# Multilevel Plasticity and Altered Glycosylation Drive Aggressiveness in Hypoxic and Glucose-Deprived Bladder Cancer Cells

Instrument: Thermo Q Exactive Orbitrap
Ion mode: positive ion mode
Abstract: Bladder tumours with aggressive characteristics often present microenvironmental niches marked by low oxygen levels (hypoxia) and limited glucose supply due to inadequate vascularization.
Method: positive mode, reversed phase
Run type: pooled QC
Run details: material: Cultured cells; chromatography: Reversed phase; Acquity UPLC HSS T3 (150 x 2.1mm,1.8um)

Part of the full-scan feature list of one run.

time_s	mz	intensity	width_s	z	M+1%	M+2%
133	150.1277	1.8e5	75	-	-	-
134	178.9460	6.6e4	10	-	-	-
134	75.0812	6.4e4	13	-	-	-
134	98.5385	6.2e4	19	-	-	-
135	223.0939	2.4e5	18	-	-	-
135	125.0599	2.2e5	421	-	-	-
135	218.1387	1.8e5	19	-	-	-
135	137.0961	1.7e5	243	-	-	-
135	105.0703	1.6e5	94	-	-	-
135	138.0912	8.7e4	51	-	-	-
135	143.0450	7.3e4	25	-	-	-
137	432.2802	2.4e5	5	-	-	-
137	140.9513	2.4e5	270	-	-	-
137	125.9644	1.7e5	293	-	-	-
137	107.0731	1.1e5	15	-	-	-
137	144.1748	9.9e4	13	-	-	-
137	99.5128	8.7e4	15	-	-	-
137	201.1125	7.5e4	18	-	-	-
137	150.9511	5.8e4	14	-	-	-
138	239.0680	1.4e5	15	-	-	-
138	158.9488	1.3e5	223	-	-	-
138	162.1277	7.3e4	18	-	-	-
138	100.0148	6.6e4	8	-	-	-
138	74.0330	5.0e4	8	-	-	-
139	217.1072	3.1e5	4	-	-	-
139	102.0635	6.4e4	8	-	-	-
139	136.0837	6.1e4	24	-	-	-
140	113.9963	1.8e5	18	-	-	-
142	172.1121	3.4e5	10	-	-	-
142	219.1128	2.9e5	8	-	-	-
142	242.0346	6.2e4	10	-	-	-
143	193.1437	2.2e5	9	-	-	-
143	117.0913	8.9e4	40	-	-	-
143	171.0917	7.0e4	8	-	-	-
144	102.5360	3.1e5	36	-	-	-
144	139.1230	2.3e5	8	-	-	-
144	537.1660	7.3e4	14	-	-	-
144	124.0760	6.0e4	23	-	-	-
144	71.9410	4.9e4	19	-	-	-
145	303.0061	3.4e5	5	-	-	-
145	211.1329	3.4e5	9	-	-	-
145	251.1253	2.0e5	10	-	-	-
145	229.1435	1.0e5	6	-	-	-
145	84.0610	4.7e4	6	-	-	-
147	212.1182	8.7e4	5	-	-	-
147	445.1199	7.8e4	28	-	-	-
147	224.9272	6.0e4	9	-	-	-
148	136.0381	1.3e5	19	-	-	-
148	113.9767	1.1e5	19	-	-	-
148	159.1168	5.9e4	22	-	-	-
148	137.0001	5.7e4	15	-	-	-
149	105.0339	8.5e4	32	-	-	-
149	115.9682	6.5e4	59	-	-	-
149	152.0707	6.0e4	10	-	-	-
151	237.1696	1.2e5	6	-	-	-
151	98.9759	5.3e4	13	-	-	-
152	223.1540	1.7e5	6	-	-	-
152	143.0454	8.0e4	20	-	-	-
152	134.0967	7.6e4	33	-	-	-
153	169.0859	2.0e5	30	-	-	-
153	156.1383	7.7e4	11	-	-	-
153	202.1018	7.0e4	16	-	-	-
153	229.8930	6.4e4	9	-	-	-
153	130.0434	6.2e4	18	-	-	-
153	190.0498	5.8e4	11	-	-	-
153	235.0941	5.3e4	8	-	-	-
153	209.1537	5.2e4	14	-	-	-
154	139.0753	1.1e5	168	-	-	-
156	112.0183	5.4e4	14	-	-	-
157	90.0090	2.7e5	19	-	-	-
157	325.2218	2.4e5	8	-	-	-
157	347.0323	1.3e5	5	-	-	-
157	143.0490	8.6e4	9	-	-	-
157	249.1848	7.7e4	109	-	-	-
157	197.1173	6.3e4	10	-	-	-
157	164.1265	5.4e4	8	-	-	-
158	347.2039	1.5e5	5	-	-	-
158	162.9494	1.0e5	163	-	-	-
158	103.0168	9.4e4	190	-	-	-
159	181.0861	1.5e5	18	-	-	-
159	117.9598	7.4e4	119	-	-	-
159	193.1588	7.4e4	73	-	-	-
159	87.0047	6.8e4	26	-	-	-
161	246.1700	9.7e4	6	-	-	-
161	83.0395	9.5e4	113	-	-	-
161	216.1231	9.3e4	16	-	-	-
161	175.1118	7.4e4	40	-	-	-
161	93.0705	6.7e4	21	-	-	-
161	195.1380	6.0e4	33	-	-	-
162	182.1904	2.7e5	5	-	-	-
162	251.1253	2.0e5	11	-	-	-
162	109.0652	1.9e5	213	-	-	-
162	180.0270	7.8e4	9	-	-	-
162	162.9737	7.3e4	10	-	-	-
162	149.0599	6.7e4	42	-	-	-
162	182.9193	6.3e4	25	-	-	-
162	258.0648	6.2e4	29	-	-	-
162	115.9578	5.8e4	19	-	-	-
162	329.9328	5.8e4	20	-	-	-
163	270.0422	2.9e5	6	-	-	-
163	142.9763	2.7e5	232	-	-	-
163	113.9313	2.0e5	129	-	-	-
163	190.9443	1.5e5	173	-	-	-
163	199.0968	1.1e5	14	-	-	-
163	193.1223	1.1e5	19	-	-	-
163	167.1430	8.5e4	84	-	-	-
163	131.0858	8.1e4	57	-	-	-
163	190.1227	7.4e4	30	-	-	-
163	232.9284	7.4e4	62	-	-	-
163	136.0837	7.1e4	38	-	-	-
163	215.1643	5.8e4	13	-	-	-
163	182.9775	5.7e4	8	-	-	-
165	90.0090	3.3e5	23	-	-	-
165	143.0452	9.2e4	18	-	-	-
165	512.4756	9.2e4	71	-	-	-
165	197.1537	7.2e4	53	-	-	-
165	528.4985	5.9e4	25	-	-	-
166	72.9378	2.4e5	304	-	-	-
166	172.1332	2.3e5	11	-	-	-
166	256.0629	2.1e5	5	-	-	-
166	166.0864	7.4e4	13	-	-	-
166	181.9796	6.3e4	15	-	-	-
166	105.4925	5.2e4	14	-	-	-
167	194.1151	2.0e5	9	-	-	-
168	153.1387	2.8e5	5	-	-	-
168	172.9966	8.2e4	33	-	-	-
168	168.1244	6.6e4	30	-	-	-
168	146.0388	6.5e4	24	-	-	-
168	197.0372	5.8e4	16	-	-	-
170	133.0650	1.2e5	405	-	-	-
170	152.0544	8.0e4	6	-	-	-
170	74.0330	6.7e4	25	-	-	-
170	225.0703	6.7e4	5	-	-	-
170	247.2057	6.1e4	23	-	-	-
170	141.9525	5.1e4	13	-	-	-
171	308.0805	3.2e5	9	-	-	-
171	265.0157	2.1e5	8	-	-	-
171	135.0606	2.0e5	9	-	-	-
171	423.9771	1.3e5	6	-	-	-
171	189.1100	1.3e5	11	-	-	-
171	74.5313	7.6e4	51	-	-	-
171	130.0168	6.0e4	23	-	-	-
172	147.0804	3.3e5	11	-	-	-
172	143.5508	2.0e5	8	-	-	-
172	353.1164	1.3e5	6	-	-	-
172	412.9839	1.1e5	5	-	-	-
172	237.0208	1.0e5	6	-	-	-
172	202.0166	6.7e4	13	-	-	-
172	610.1832	6.5e4	14	-	-	-
172	347.8679	6.0e4	14	-	-	-
172	156.1383	6.0e4	23	-	-	-
173	117.0913	7.7e4	18	-	-	-
173	134.0967	6.2e4	9	-	-	-
173	159.1168	5.7e4	13	-	-	-
175	113.9682	1.7e5	220	-	-	-
175	143.0449	7.9e4	36	-	-	-
176	136.0045	1.0e5	40	-	-	-
176	113.9509	8.9e4	32	-	-	-
176	162.0995	7.4e4	43	-	-	-
176	148.0758	6.7e4	5	-	-	-
177	190.1590	1.0e5	68	-	-	-
177	199.9877	6.3e4	10	-	-	-
178	174.1853	2.0e5	6	-	-	-
178	171.1019	9.9e4	73	-	-	-
180	136.0644	2.4e5	33	-	-	-
180	113.9963	2.0e5	30	-	-	-
180	113.9700	9.1e4	62	-	-	-
180	98.5386	7.1e4	57	-	-	-
181	245.9479	1.2e5	178	-	-	-
181	232.9675	7.7e4	11	-	-	-
181	114.1240	5.1e4	6	-	-	-
182	281.1651	7.8e4	68	-	-	-
183	215.9934	2.1e5	189	-	-	-
183	178.1590	1.1e5	45	-	-	-
183	141.0368	1.0e5	435	-	-	-
183	197.0372	7.0e4	10	-	-	-
183	183.1380	6.7e4	16	-	-	-
183	249.9386	6.3e4	9	-	-	-
183	175.1118	6.3e4	15	-	-	-
185	227.1641	1.2e5	11	-	-	-
185	267.1567	1.1e5	10	-	-	-
185	154.9849	1.1e5	52	-	-	-
185	209.1537	9.5e4	15	-	-	-
185	383.2638	9.3e4	6	-	-	-
185	200.1434	7.8e4	9	-	-	-
185	202.1438	7.2e4	9	-	-	-
186	83.5365	1.9e5	379	-	-	-
186	185.1164	1.3e5	21	-	-	-
186	254.0472	8.9e4	10	-	-	-
186	203.0590	6.5e4	18	-	-	-
188	217.1073	3.3e5	9	-	-	-
188	75.0812	2.2e5	6	-	-	-
188	249.1848	6.8e4	19	-	-	-
188	105.0339	6.4e4	26	-	-	-
188	225.1097	5.2e4	18	-	-	-
190	251.1641	1.9e5	11	-	-	-
190	239.0891	1.2e5	5	-	-	-
190	74.5313	7.7e4	19	-	-	-
190	138.0912	5.6e4	10	-	-	-
191	149.1326	1.0e5	310	-	-	-
